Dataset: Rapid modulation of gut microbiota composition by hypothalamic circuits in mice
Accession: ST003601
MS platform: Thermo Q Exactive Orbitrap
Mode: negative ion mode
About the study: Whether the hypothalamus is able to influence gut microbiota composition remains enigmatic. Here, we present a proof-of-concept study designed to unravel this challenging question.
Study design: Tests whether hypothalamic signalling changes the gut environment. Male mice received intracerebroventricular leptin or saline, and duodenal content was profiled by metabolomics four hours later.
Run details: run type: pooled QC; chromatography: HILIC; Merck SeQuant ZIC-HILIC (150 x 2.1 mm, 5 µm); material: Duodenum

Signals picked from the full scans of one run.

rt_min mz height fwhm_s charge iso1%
4.12 394.154 1.2e5 16 - -
4.12 507.223 8.6e4 20 - -
4.12 90.992 5.1e4 52 - -
4.12 157.873 2.8e4 20 - -
4.12 690.319 2.3e4 32 - -
4.17 182.982 3.4e5 49 - -
4.17 176.057 1.3e5 16 - -
4.17 91.991 1.3e5 42 - -
4.17 128.070 1.3e5 16 - -
4.17 226.003 1.2e5 13 - -
4.17 303.018 4.9e4 13 - -
4.17 128.321 3.4e4 16 - -
4.23 163.008 1.1e5 16 - -
4.23 209.067 8.1e4 26 - -
4.23 179.036 4.9e4 19 - -
4.23 182.973 4.6e4 26 - -
4.23 527.268 4.5e4 39 - -
4.23 334.097 4.5e4 36 - -
4.23 316.997 2.5e4 16 - -
4.23 389.146 2.5e4 20 - -
4.28 182.998 3.0e5 68 - -
4.28 182.981 2.8e5 75 - -
4.28 373.173 2.3e5 16 - -
4.28 173.058 2.1e5 16 - -
4.28 556.333 1.7e5 16 1 40
4.28 310.177 8.3e4 13 - -
4.28 716.382 7.4e4 16 - -
4.28 245.114 6.7e4 13 - -
4.28 91.029 5.4e4 75 - -
4.28 159.067 5.1e4 88 - -
4.28 228.901 4.1e4 108 - -
4.28 91.021 3.7e4 52 - -
4.28 123.021 3.1e4 39 - -
4.28 229.089 3.0e4 26 - -
4.33 259.093 6.7e5 16 1 13
4.33 494.258 6.2e5 19 1 32
4.33 103.005 4.5e5 49 - -
4.33 208.029 2.0e5 16 - -
4.33 75.009 1.9e5 26 - -
4.33 494.312 1.6e5 19 1 27
